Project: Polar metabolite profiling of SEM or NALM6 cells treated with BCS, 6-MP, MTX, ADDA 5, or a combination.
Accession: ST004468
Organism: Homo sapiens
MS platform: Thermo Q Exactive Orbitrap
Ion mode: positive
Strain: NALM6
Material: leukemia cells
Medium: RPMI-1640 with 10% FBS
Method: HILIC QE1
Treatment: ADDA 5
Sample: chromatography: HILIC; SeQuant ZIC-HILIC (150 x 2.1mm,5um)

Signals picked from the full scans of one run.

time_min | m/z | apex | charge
5.52 | 341.047 | 2.2e5 | -
5.52 | 205.191 | 1.8e5 | -
5.52 | 349.123 | 1.3e5 | -
5.52 | 274.075 | 9.7e4 | -
5.52 | 374.362 | 9.2e4 | -
5.52 | 433.330 | 8.5e4 | -
5.52 | 396.162 | 7.4e4 | -
5.52 | 215.138 | 5.8e4 | -
5.52 | 254.065 | 5.7e4 | -
5.55 | 210.060 | 1.8e5 | -
5.55 | 177.087 | 1.5e5 | -
5.58 | 166.086 | 6.4e4 | -
5.60 | 192.050 | 6.2e5 | -
5.60 | 174.039 | 3.7e5 | -
5.60 | 276.107 | 2.0e5 | -
5.60 | 288.090 | 1.2e5 | -
5.60 | 246.108 | 9.5e4 | -
5.63 | 160.133 | 6.3e5 | -
5.63 | 295.053 | 3.6e5 | -
5.63 | 218.065 | 2.4e5 | -
5.63 | 196.119 | 1.3e5 | -
5.63 | 194.117 | 1.2e5 | -
5.63 | 252.047 | 8.4e4 | -
5.63 | 307.113 | 8.3e4 | -
5.63 | 380.118 | 7.8e4 | -
5.63 | 135.101 | 7.5e4 | -
5.63 | 232.042 | 7.5e4 | -
5.63 | 211.169 | 7.3e4 | -
5.63 | 144.138 | 6.6e4 | -
5.63 | 172.116 | 6.6e4 | -
5.63 | 147.055 | 6.3e4 | -
5.66 | 143.045 | 7.0e4 | -
5.66 | 319.113 | 6.9e4 | -
5.68 | 134.117 | 1.6e5 | -
5.68 | 150.076 | 9.4e4 | -
5.68 | 304.102 | 8.3e4 | -
5.68 | 485.219 | 7.8e4 | -
5.68 | 180.050 | 7.2e4 | -
5.68 | 184.180 | 6.6e4 | -
5.68 | 330.080 | 6.5e4 | -
5.68 | 214.032 | 5.4e4 | -
5.71 | 72.081 | 3.6e5 | -
5.71 | 217.045 | 1.3e5 | -
5.71 | 444.043 | 1.3e5 | -
5.71 | 211.180 | 9.7e4 | -
5.71 | 384.076 | 9.4e4 | -
5.71 | 618.059 | 9.2e4 | -
5.74 | 77.091 | 7.9e5 | -
5.74 | 123.096 | 1.1e5 | -
5.74 | 185.164 | 9.1e4 | -
5.76 | 348.055 | 1.3e5 | -
5.76 | 366.065 | 1.2e5 | -
5.76 | 228.097 | 8.3e4 | -
5.76 | 154.061 | 5.5e4 | -
5.79 | 300.068 | 2.9e5 | -
5.79 | 349.087 | 2.2e5 | -
5.79 | 182.044 | 1.8e5 | -
5.79 | 383.092 | 1.4e5 | -
5.79 | 388.048 | 1.4e5 | -
5.79 | 445.382 | 1.2e5 | -
5.79 | 452.246 | 1.1e5 | -
5.79 | 365.082 | 1.1e5 | -
5.79 | 244.088 | 1.0e5 | -
5.79 | 393.289 | 6.6e4 | -
5.82 | 124.080 | 2.5e5 | -
5.82 | 397.145 | 2.0e5 | -
5.82 | 124.094 | 1.2e5 | -
5.82 | 471.269 | 8.0e4 | -
5.82 | 838.911 | 7.6e4 | -
5.82 | 150.026 | 6.4e4 | -
5.82 | 313.143 | 5.4e4 | -
5.84 | 241.154 | 7.4e5 | 1
5.84 | 263.087 | 4.1e5 | -
5.84 | 240.108 | 3.9e5 | -
5.84 | 165.087 | 2.3e5 | -
5.84 | 332.060 | 1.9e5 | -
5.84 | 347.071 | 1.7e5 | -
5.84 | 408.971 | 1.3e5 | -
5.84 | 451.118 | 1.2e5 | -
5.84 | 336.139 | 1.1e5 | -
5.84 | 222.055 | 1.0e5 | -
5.84 | 213.159 | 7.0e4 | -
5.84 | 155.974 | 5.3e4 | -
5.87 | 165.051 | 7.1e5 | -
5.87 | 804.942 | 1.2e5 | -
5.87 | 194.128 | 9.1e4 | -
5.87 | 200.996 | 7.9e4 | -
5.90 | 393.150 | 2.6e5 | -
5.90 | 176.139 | 1.6e5 | -
5.90 | 196.003 | 9.6e4 | -
5.92 | 166.072 | 5.6e5 | -
5.92 | 181.028 | 4.7e5 | -
5.92 | 197.000 | 4.6e5 | -
5.92 | 183.061 | 1.7e5 | -
5.92 | 199.998 | 1.3e5 | -
5.92 | 140.001 | 1.1e5 | -
5.98 | 271.092 | 7.5e5 | -
5.98 | 387.103 | 7.5e5 | 1
5.98 | 245.076 | 5.9e5 | -
5.98 | 361.123 | 5.8e5 | -
5.98 | 228.050 | 5.4e5 | -
5.98 | 358.124 | 5.0e5 | -
5.98 | 261.144 | 3.7e5 | -
5.98 | 424.080 | 3.4e5 | -
5.98 | 328.077 | 3.0e5 | -
5.98 | 350.002 | 3.0e5 | -
5.98 | 248.112 | 2.7e5 | -
5.98 | 184.006 | 2.2e5 | -
5.98 | 476.036 | 2.0e5 | -
5.98 | 242.113 | 2.0e5 | -
5.98 | 346.054 | 1.6e5 | -
5.98 | 316.113 | 1.5e5 | -
5.98 | 135.080 | 1.4e5 | -
6.00 | 452.075 | 6.9e5 | -
6.00 | 277.102 | 6.0e5 | -
6.00 | 403.079 | 5.1e5 | -
6.00 | 199.071 | 5.0e5 | -
6.00 | 109.039 | 4.9e5 | -
6.00 | 211.071 | 4.5e5 | -
6.00 | 187.107 | 4.4e5 | -
6.00 | 347.108 | 4.4e5 | -
6.00 | 425.139 | 3.9e5 | -
6.00 | 116.065 | 3.7e5 | -
6.00 | 415.097 | 3.7e5 | -
6.00 | 286.103 | 3.7e5 | -
6.00 | 317.097 | 3.4e5 | -
6.00 | 120.069 | 3.4e5 | -
6.00 | 117.067 | 3.3e5 | -
6.00 | 385.069 | 3.3e5 | -
6.00 | 524.042 | 3.2e5 | -
6.00 | 325.064 | 3.1e5 | -
6.00 | 272.076 | 3.1e5 | -
6.00 | 331.113 | 3.1e5 | -
6.00 | 121.039 | 3.0e5 | -
6.00 | 241.081 | 2.9e5 | -
6.00 | 433.108 | 2.9e5 | -
6.00 | 343.113 | 2.8e5 | -
6.00 | 329.097 | 2.7e5 | -
6.00 | 301.102 | 2.7e5 | -
6.00 | 385.087 | 2.6e5 | -
6.00 | 434.128 | 2.6e5 | -
6.00 | 324.039 | 2.6e5 | -
6.00 | 124.063 | 2.5e5 | -
6.00 | 380.090 | 2.4e5 | -
6.00 | 341.097 | 2.4e5 | -
6.00 | 143.045 | 2.4e5 | -
6.00 | 391.134 | 2.3e5 | -
6.00 | 399.103 | 2.3e5 | -
6.00 | 786.162 | 2.2e5 | -
6.00 | 181.060 | 2.2e5 | -
6.00 | 371.108 | 2.2e5 | -
6.00 | 186.039 | 2.2e5 | -
6.00 | 386.118 | 2.2e5 | -
6.00 | 482.085 | 2.2e5 | -
6.00 | 217.118 | 2.1e5 | -
6.00 | 120.059 | 2.1e5 | -
6.00 | 228.086 | 2.1e5 | -
6.00 | 396.085 | 2.1e5 | -
6.00 | 423.048 | 2.0e5 | -
6.00 | 367.059 | 2.0e5 | -
6.00 | 231.061 | 1.9e5 | -
6.00 | 772.066 | 1.8e5 | -
6.00 | 438.059 | 1.8e5 | -
6.00 | 345.128 | 1.7e5 | -
6.00 | 188.091 | 1.7e5 | -
6.00 | 124.095 | 1.7e5 | -
6.00 | 228.097 | 1.7e5 | -
6.00 | 302.086 | 1.6e5 | -
6.00 | 137.034 | 1.6e5 | -
6.00 | 474.063 | 1.6e5 | -
6.00 | 120.101 | 1.5e5 | -
6.00 | 332.097 | 1.5e5 | -
6.00 | 373.124 | 1.5e5 | -
6.00 | 345.092 | 1.5e5 | -
6.00 | 244.093 | 1.5e5 | -
6.00 | 328.064 | 1.5e5 | -
6.00 | 125.034 | 1.4e5 | -
6.00 | 146.117 | 1.4e5 | -
6.00 | 118.077 | 1.4e5 | -
6.00 | 358.076 | 1.4e5 | -
6.00 | 197.055 | 1.4e5 | -
6.00 | 297.069 | 1.3e5 | -
6.00 | 193.060 | 1.3e5 | -
6.00 | 116.036 | 1.3e5 | -
6.00 | 344.097 | 1.2e5 | -
6.00 | 445.108 | 1.2e5 | -
6.03 | 116.074 | 5.2e5 | -
6.03 | 120.061 | 4.4e5 | -
6.03 | 120.062 | 3.3e5 | -
6.03 | 438.124 | 3.2e5 | -
6.03 | 640.034 | 3.1e5 | -
6.03 | 116.104 | 2.4e5 | -
6.03 | 419.129 | 2.1e5 | -
6.03 | 190.107 | 1.7e5 | -
6.03 | 334.112 | 1.6e5 | -
6.03 | 411.048 | 1.3e5 | -
6.06 | 116.067 | 4.6e5 | -
6.06 | 363.139 | 1.4e5 | -
6.06 | 298.053 | 1.3e5 | -
6.06 | 129.065 | 1.2e5 | -
